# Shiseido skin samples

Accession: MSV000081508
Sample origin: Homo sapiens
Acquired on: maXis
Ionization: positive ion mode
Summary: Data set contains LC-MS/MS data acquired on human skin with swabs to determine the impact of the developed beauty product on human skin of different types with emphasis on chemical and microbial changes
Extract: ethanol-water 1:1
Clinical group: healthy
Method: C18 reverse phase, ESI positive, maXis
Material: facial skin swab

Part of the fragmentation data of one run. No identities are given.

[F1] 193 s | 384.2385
133.0863 100
89.0596 78
177.1142 42
221.1404 18
239.1482 14
155.0982 12
382.2221 11
178.1142 7
102.0675 6
243.1525 6
134.0887 6
201.0730 5
373.2354 5
175.0993 4
90.0641 4
309.1995 4
255.0422 4
254.1355 4
283.1777 4
281.1137 4
328.9545 3
366.9755 3
103.0291 3
364.9077 3
117.0527 3
222.1301 3
342.1981 3
168.1056 3
337.3722 3
265.1744 3
341.1343 3
199.1225 3
133.1204 3
219.1234 3
354.2203 3
131.0676 2

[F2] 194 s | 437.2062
414.2009 100
403.7163 29
414.6960 24
415.2017 21
388.9224 21
435.1952 20
195.0661 19
233.0719 17
348.1641 14
403.2386 13
263.0964 11
414.1497 10
412.2528 10
406.7194 10
399.1925 10
404.2274 10
419.8711 9
277.1074 9
278.0972 9
119.0486 9
383.6747 9
262.9141 9
342.3591 9
406.2207 9
413.1479 8
403.2078 8
389.0964 8
207.0514 8
225.0654 8
238.1320 8
392.1913 8
331.2422 8
394.1752 8
301.1067 7
384.8654 7
435.2561 7

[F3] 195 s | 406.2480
133.0861 100
89.0600 59
177.1129 58
221.1385 20
199.1261 17
155.0999 15
164.1040 8
102.0675 7
134.0895 7
124.0803 6
243.1510 6
283.1762 6
265.1653 6
178.1146 5
327.2029 4
131.0691 4
111.0738 4
175.0981 3
146.0927 3
107.0705 3
239.1503 3
87.0446 3
117.0910 3
284.1754 3
80.0536 3
90.0634 2
168.1072 2
406.2450 2

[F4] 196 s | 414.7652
133.0866 100
89.0601 63
177.1134 59
221.1374 25
283.1764 19
188.1044 15
210.1177 14
232.1315 13
406.2512 11
265.1632 9
199.1279 8
102.0662 7
239.1488 7
131.0726 7
166.0930 7
266.1673 6
107.0704 6
90.0633 5
144.0748 5
134.0914 5
133.1185 5
175.0983 5
309.1885 5
406.7514 4
124.0835 4
414.7602 4
178.1149 4
327.2010 4
117.0886 4
155.1002 4
353.2254 4
87.0448 3
384.2384 3
310.1001 3
195.1247 3

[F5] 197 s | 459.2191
436.2167 100
425.2231 40
251.0794 24
233.0701 24
436.7142 22
425.7291 21
438.2139 12
277.0951 11
437.2168 10
426.7397 10
414.2032 9
145.0202 9
457.1546 8
303.1229 8
428.2456 7
240.1154 7
189.0564 7
207.0517 6
427.2101 6
393.1957 6
392.1865 6
438.3977 5
174.0725 5
403.2047 5
177.0487 5
295.1052 5
262.1318 5
416.1758 5
219.0883 5
289.0983 5
153.0554 5
259.0867 5
425.7675 5
390.1077 5
448.1254 5
188.0320 5

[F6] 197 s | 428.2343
133.0863 100
89.0595 76
177.1128 71
221.1392 24
199.1258 16
283.1752 14
155.0992 12
428.2290 9
239.1459 7
134.0908 7
327.2028 7
131.0689 6
265.1658 5
164.1040 5
243.1531 5
102.0671 5
87.0435 5
107.0703 4
175.0975 4
168.1082 4
195.1232 4
146.0954 3
90.0639 3
371.2283 3
178.1158 3
80.0546 3
397.2401 2
111.0737 2
212.1357 2

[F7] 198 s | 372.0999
310.0971 100
328.1052 84
372.1015 27
264.0864 26
354.0843 22
300.1130 20
284.1187 16
329.1301 15
247.0824 13
136.0689 13
311.0952 13
197.0469 13
233.0683 13
247.2373 13
156.0840 12
336.0865 12
293.0712 11
326.1524 11
188.9835 10
311.0595 10
353.2623 10
227.0385 10
182.0637 10
222.1012 10
233.0402 10
283.0880 10
236.0842 10
248.0885 10
296.0432 10
177.1103 9
340.0209 9
191.0753 9
234.0675 8
250.0528 8
370.2211 8
181.0575 8

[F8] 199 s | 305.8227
305.8207 100
277.0948 21
251.0834 21
218.1033 15
207.0489 12
221.1335 10
196.0876 9
240.1057 9
145.0173 9
294.0320 8
233.0706 7
249.1178 7
205.0369 7
181.0365 6
211.0627 6
133.0893 6
196.9592 5
189.0554 5
286.0729 5
261.0894 5
208.0525 5
267.0922 5
151.0387 5
209.0737 4
231.0560 4
278.1093 4
227.1014 4
303.1212 3

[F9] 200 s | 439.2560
133.1213 100
89.0843 70
177.1585 41
221.1967 20
254.2076 15
283.2484 12
144.1152 12
155.1382 11
428.8748 10
327.2853 10
243.2141 9
166.1354 9
276.2282 8
254.7125 8
195.1729 8
309.2769 7
107.1158 7
331.2599 6
287.2613 6
151.1377 5
227.1629 5
238.0837 5
284.2052 5
239.2289 5
375.8184 5
349.2744 5
188.1462 5
261.1871 5
90.0862 5
275.1848 5
403.2373 5
107.0984 5
232.1924 5

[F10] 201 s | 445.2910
439.3564 100
437.9567 88
177.1659 85
343.2139 81
438.4540 73
435.2438 67
338.2336 66
417.2486 65
261.0842 59
189.0810 58
133.1178 57
189.1717 55
331.3043 55
209.0871 55
319.1969 55
402.2179 53
411.9768 49
161.1027 48
269.1508 47
443.3995 47
293.1711 43
221.1980 42
283.2221 42
414.3095 42
428.9700 42
247.1524 38
391.2650 37
436.8801 37
420.9933 35
259.1579 32
408.2024 29
443.3250 29

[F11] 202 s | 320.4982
233.1329 100
277.1666 73
240.1739 57
262.1959 46
218.1587 39
251.1462 38
196.1349 33
259.1545 25
189.0935 24
207.1079 21
133.1175 21
141.1064 20
175.1271 20
174.1204 20
295.1867 19
245.1728 18
193.1002 17
284.2178 17
274.9167 17
89.0815 14
303.1847 13
201.0301 13
271.1987 13
159.0772 12
241.1751 12
248.1777 12

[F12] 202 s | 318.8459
196.1361 100
277.1715 97
89.0856 93
262.1924 83
233.1282 74
218.1574 71
174.1194 53
207.1093 42
279.2080 37
300.2959 35
240.1784 35
303.1856 34
303.0779 33
251.1460 30
293.2212 29
301.2452 29
253.0103 28
282.2874 28
234.1270 28
315.2355 25
152.0991 24
131.0701 23
291.0395 23
299.1352 22
205.1456 22
252.1541 22
266.2935 21
303.0377 21
130.0815 21

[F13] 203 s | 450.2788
133.0859 100
89.0606 82
177.1147 59
131.0723 18
102.0664 16
90.0643 16
283.1799 15
134.0880 13
328.1698 9
407.4776 9
175.0977 9
221.1410 9
379.0255 9
155.0992 8
439.1071 8
428.1650 8
363.6729 7
271.1400 7
87.0507 7
219.1146 7
201.1093 7
380.9286 7
265.1723 7
306.9099 7
182.0730 6
329.1082 6
117.0906 6
326.2370 6
391.2055 6
336.1729 6
217.1295 5
237.0596 5
204.1301 5
239.1470 5
263.1417 5
297.0376 5

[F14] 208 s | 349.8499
349.8474 100
133.0868 32
89.0589 28
233.0684 23
221.1371 13
262.1259 10
283.1709 10
189.0467 10
277.1041 10
321.1242 10
178.1198 8
251.0795 7
293.1418 6
177.1126 5
164.1083 5
243.9050 5
207.0530 5
142.1012 5
197.0906 5
307.3675 5
271.1212 5
107.0670 5
232.1096 5
240.1108 4
292.1401 4
102.0686 4
231.9100 4
196.0849 4
334.1786 4

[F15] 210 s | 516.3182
133.0864 100
177.1122 72
89.0602 60
221.1381 19
155.0992 16
199.1246 11
265.1651 10
239.1517 9
134.0876 8
243.1505 7
327.2022 7
283.1771 7
107.0676 7
102.0702 6
178.1158 5
164.1041 5
175.0966 5
131.0690 5
219.1197 5
87.0442 5
124.0811 4
161.1155 3
284.1886 3
117.0911 3
222.1439 3
415.2580 3
503.3049 3
485.2962 3
507.9979 2
168.1065 2
309.1864 2
195.1398 2

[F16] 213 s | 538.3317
133.0852 100
89.0600 75
239.1452 57
177.1113 47
195.1166 37
114.0636 34
472.8440 33
358.8162 32
211.0477 30
469.9905 27
219.1177 27
200.1249 26
437.8411 25
221.1419 23
188.1020 22
526.0060 22
131.0589 21
366.7816 21
413.1731 21
480.0626 21
505.1393 21
134.0872 21
243.1566 21
132.0957 20
530.1690 20
159.1080 20
388.8917 19
283.1810 19
249.1509 19
263.1218 19
405.1884 19
360.9255 18
175.0925 18
327.1302 18
508.2819 18
199.1294 17

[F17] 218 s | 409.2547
133.0860 100
89.0596 79
177.1134 68
221.1375 21
283.1756 21
155.1001 15
188.1021 13
199.1250 13
102.0669 13
124.0796 12
146.0941 12
327.2086 9
178.1152 8
265.1630 8
80.0552 7
117.0911 6
349.1858 6
107.0721 6
90.0636 6
164.1052 6
219.1228 6
175.0976 5
166.0886 5
87.0448 5
239.1479 5
134.0904 5
168.1059 5
144.0783 5
210.1167 4
284.1765 4
371.2290 4
111.0722 4
243.1474 3
142.0914 3
353.2180 3
222.1567 3

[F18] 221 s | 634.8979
133.0864 100
89.0596 56
177.1130 54
117.0915 18
188.1026 18
131.0696 17
634.8896 16
327.2036 15
353.2134 14
239.1475 14
254.1362 12
230.1530 11
615.3804 11
393.2128 10
175.1128 10
221.1414 10
371.2237 9
613.3840 8
344.2341 7
416.0997 7
487.3286 7
296.1948 7
87.0366 7
210.1157 7
178.1204 7
445.1951 6
438.3202 6
547.8879 6
277.0766 6
284.1739 6
263.1525 6
416.2672 6
503.3511 6
219.1186 6
283.1797 6
406.2726 6

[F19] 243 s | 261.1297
261.1310 100
243.2345 4

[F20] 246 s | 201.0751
201.0749 100
184.9687 12
182.9673 11
97.9701 10
186.1546 8
119.8671 3

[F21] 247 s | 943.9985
943.9882 100
919.5187 16
920.2077 13
885.2627 13
874.2705 12
747.0343 11
761.0043 10
289.0481 10
840.2571 10
90.0629 10
763.4518 10
706.6598 9
140.0658 9
920.8500 8
527.7242 8
484.4929 8
880.5258 8
533.7888 8
183.0692 8
904.2635 7
865.9920 7
911.1301 7
925.1629 7
334.0366 7
461.1757 7
257.0325 7
543.1746 6
717.7857 6
896.4851 6
225.1651 6
910.2614 6
912.2313 6
233.0743 6
783.8979 6
795.6381 6
531.0159 6

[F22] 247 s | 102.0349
84.9600 100
97.0270 59
99.5209 39
90.5215 26
80.0278 9
90.4867 5

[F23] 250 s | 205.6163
203.1086 100
185.1043 41
170.1013 30
162.0794 28
194.1074 28
176.0949 23
172.1139 21
181.0498 20
143.0579 19
185.0517 18
172.0954 18
185.1715 12
186.9403 12
189.0399 11
195.0735 10
202.9706 8
136.1478 6
136.1647 5

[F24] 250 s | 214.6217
195.1389 100
196.1405 20
159.1140 17
109.0978 15
123.1469 13
147.0883 12
185.2284 12
196.1769 11
181.9850 11
194.1051 11
211.0736 10
95.0845 10
97.0507 10
149.1302 10
143.0537 10
179.1267 9
134.1006 8
149.9453 8
135.1178 8
93.0747 7
133.1015 6
160.1165 5

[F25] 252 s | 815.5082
815.4970 100
252.9668 8
727.9417 7
784.8984 7
331.1197 7
735.6422 7
223.1517 6
787.4329 6
538.1754 6
567.9094 6
766.3657 5
564.1907 5
267.2382 5
761.4233 5
647.1913 5
191.1111 5
285.1089 5
594.8096 5
527.5932 5
535.7941 5
665.2103 5
201.1153 5
742.6333 5
132.0770 4
614.7343 4
753.7053 4
614.3374 4
658.8010 4
743.8197 4
316.2142 4
359.1421 4
801.3873 4
326.1104 4
277.1030 4
612.7687 4
799.4879 4

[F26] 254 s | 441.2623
441.2578 100
103.0750 48
134.0909 27
438.7476 20
231.9005 19
221.1514 18
332.3759 18
439.2612 17
117.0901 16
191.1296 15
145.1027 15
285.1691 15
367.8262 14
225.1122 13
285.0138 13
389.3512 13
153.1002 13
89.0627 12
254.9144 12
165.1276 12
395.1704 11
133.0830 11
439.3538 11
392.3721 10
237.1304 10
426.3267 9
305.0850 9
397.0923 9

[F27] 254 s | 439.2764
103.0755 100
117.0935 93
151.0875 47
368.8999 43
314.8159 43
345.2177 42
320.0676 40
177.1130 40
143.1145 39
104.0760 36
215.9237 35
131.1196 31
205.1412 31
410.9836 31
298.2138 30
217.1243 30
228.1438 30
397.1706 30
408.2215 30
369.8639 28
378.2668 28
341.3964 28
359.8780 28
115.0399 27
341.2606 27
386.2529 27
399.2117 27
392.2929 26
382.2549 26
393.4490 26
395.8947 25
331.1281 24
421.1975 24
319.1688 23
368.8728 21
201.0421 21

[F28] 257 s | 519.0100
147.1039 100
103.0750 69
177.1132 62
507.4950 61
508.0040 45
498.4944 43
218.0999 40
133.0862 38
140.0931 29
240.1151 29
283.1824 29
332.8949 28
479.8343 26
509.5456 26
198.1073 25
267.1777 24
323.2153 24
376.3672 23
207.7926 23
395.2619 23
312.8893 22
277.1006 22
471.8063 22
516.3672 21
386.4700 21
148.1058 21
435.2140 21
438.8383 21
177.0506 20
456.2434 20
514.8291 20
451.4832 19
479.2358 19
249.1711 19
284.1324 19
507.8493 19

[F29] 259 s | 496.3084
103.0745 100
117.0884 39
147.0996 37
265.1654 35
177.1124 30
251.1806 28
124.0858 27
127.0755 26
396.2219 25
89.0636 25
471.0912 24
368.8659 23
166.0868 23
283.2501 22
410.8474 22
263.1469 21
279.1469 21
496.3034 21
272.0630 20
244.1525 20
263.8435 20
241.9425 19
156.0840 19
87.0409 19
494.3293 19
348.0602 18
369.8357 18
429.3361 18
480.7851 18
178.9997 18
193.1109 17
479.3069 16
422.2437 16
452.9977 16
328.8945 16
202.0998 16

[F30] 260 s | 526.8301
133.0858 100
103.0758 93
89.0605 73
177.1136 44
283.1732 41
227.1018 37
135.0951 37
117.0882 33
280.6894 33
147.1067 32
516.1790 31
191.1257 30
367.2237 30
466.8269 29
161.1174 29
285.1405 28
523.9435 27
177.1540 27
344.8721 26
420.3222 26
139.1119 23
398.2060 23
261.1406 23
442.2266 22
339.2202 22
232.1306 21
224.1147 20
379.8672 20
229.1015 19
508.8694 19
525.2896 19
337.7853 19

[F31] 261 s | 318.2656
318.2647 100
88.0771 10
134.0826 9
233.9055 7
135.0775 7
305.0560 6
301.0646 6
255.8568 5
298.8928 5
146.0523 5
155.0840 5
228.2299 4
269.9204 4
107.0514 4
219.0989 4
252.2315 4
277.0843 3
315.0873 3
216.0473 3
253.0950 3

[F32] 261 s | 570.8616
147.1040 100
103.0743 67
161.1181 63
89.0597 41
177.1117 32
283.1777 30
297.1876 30
133.0851 29
330.1440 23
117.0856 22
553.0251 21
251.0893 21
314.8268 21
375.2062 21
178.1108 21
158.0915 19
289.1385 19
264.9324 19
325.1164 19
456.9143 19
568.3991 19
162.1238 18
199.1011 18
275.1507 18
481.2604 17
542.9554 17
294.2048 17
332.2252 17
479.2492 16
560.8376 15
149.0569 15
240.1703 15
474.2970 15

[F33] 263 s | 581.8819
147.1013 100
103.0750 87
133.0851 60
390.2531 35
392.2203 30
186.1110 30
175.0971 29
193.0600 27
161.1143 27
416.8661 27
205.1448 27
217.1192 26
235.1543 26
316.0622 26
273.1850 24
189.1165 23
283.1761 23
366.0980 23
257.1275 23
131.0720 23
195.1138 22
578.3400 22
399.0219 22
327.2443 21
535.3117 21
102.0604 21
371.1377 21
132.1167 20
327.1933 20
87.0791 19
117.0921 19
580.1781 19
399.3572 18
556.2741 18
325.3479 18
221.1364 17

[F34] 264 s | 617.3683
617.3654 100
103.0738 65
147.1035 45
614.8784 26
117.0919 21
133.0859 19
615.3500 18
232.1276 17
451.1145 16
141.0907 15
472.3498 15
493.3503 14
352.8782 14
373.1173 13
177.1183 13
113.0609 13
190.1188 13
543.3374 13
524.3626 12
233.0749 12
253.2030 12
118.1038 12
419.2436 12
523.3048 12
575.6351 12
571.7361 11
451.2437 11
146.0914 11
209.0479 11
203.0575 10
167.0679 10
501.2134 10
606.0987 10
171.0726 10
316.1330 10
289.0947 9

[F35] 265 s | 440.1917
440.1905 100
431.1843 22
186.9912 13
233.0003 11
367.0163 10
317.2172 9
205.0018 8
293.0153 8
311.0275 8
214.9867 8
275.0197 7
431.6931 7
251.0034 7
305.0211 7
189.1623 6
349.0189 6
391.0164 6
227.1813 5
261.1845 5
196.9716 5
427.0415 4
163.0052 4
244.9941 4
258.1792 4
358.2415 4
263.1614 3
306.9996 3
339.2711 3
438.2479 3
201.1671 3
405.1384 3
431.3383 3
133.0865 3
232.1521 3
335.0329 3
385.0143 3

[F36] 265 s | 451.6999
440.1906 100
440.6908 59
441.1898 24
367.0219 19
232.9977 18
431.1932 14
251.0074 14
431.6924 13
186.9893 10
448.7701 9
349.0019 9
189.1608 9
214.9895 8
409.0267 8
241.0020 8
267.2089 8
189.0110 8
275.0064 7
331.2311 7
449.2692 7
181.0027 7
170.9948 7
217.1600 7
361.1812 7
191.1239 7
311.0270 7
205.0056 7
368.0311 6
407.3342 6
441.6854 6
293.0173 6
213.1675 6
228.1808 5
207.1078 5
215.1390 5
357.2412 5

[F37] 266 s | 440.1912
440.1864 100
232.9981 32
379.3449 24
431.6902 23
214.9951 22
311.0244 21
187.1190 17
308.8242 17
251.0152 16
317.2074 15
349.0070 15
431.1815 15
407.3245 15
232.1454 14
367.0251 14
149.1461 13
415.6916 13
321.0078 13
394.9256 12
155.0224 12
186.9908 12
158.9917 12
418.8430 12
287.0020 12
325.0176 11
255.1459 11
391.0094 11
283.2196 11
215.1560 11
205.0009 10
221.1383 10
372.9401 10
268.1750 10
401.1630 10
253.0947 10
197.1475 10

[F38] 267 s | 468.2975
103.0743 100
147.1029 93
177.1121 77
133.0880 65
117.0911 50
89.0606 35
238.1529 23
195.1166 19
359.2231 18
148.1024 17
305.1541 16
279.1780 16
265.1485 15
160.0901 15
249.1754 15
394.2410 15
406.9870 15
360.3702 15
223.1649 14
329.1971 14
290.1674 14
312.2049 13
330.1954 13
189.1085 13
191.1260 12
428.8391 12
231.1357 12
393.8477 12
104.0781 12

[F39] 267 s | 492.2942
492.2897 100
103.0758 28
147.1012 23
490.3022 12
489.2846 10
117.0897 10
333.2008 7
199.0932 6
246.1477 5
158.0930 5
489.8018 5
165.0989 5
121.0876 5
133.0865 4
419.2173 4
145.0699 3
161.1275 3
89.0553 3
107.0733 3
447.2455 3
449.4192 3
345.2134 3
191.1362 3
223.1528 3
271.1487 3

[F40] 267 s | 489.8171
103.0758 100
147.1009 55
177.1103 50
117.0918 48
133.0864 40
173.0997 26
161.1172 19
253.1661 18
89.0621 17
311.2043 15
206.1476 12
297.2008 12
365.4219 11
184.1214 11
421.7778 11
421.2371 10
225.1779 10
195.1209 10
165.1017 10
87.0464 10
246.1484 10
314.6677 10
87.0568 9
236.1550 9
433.6950 9
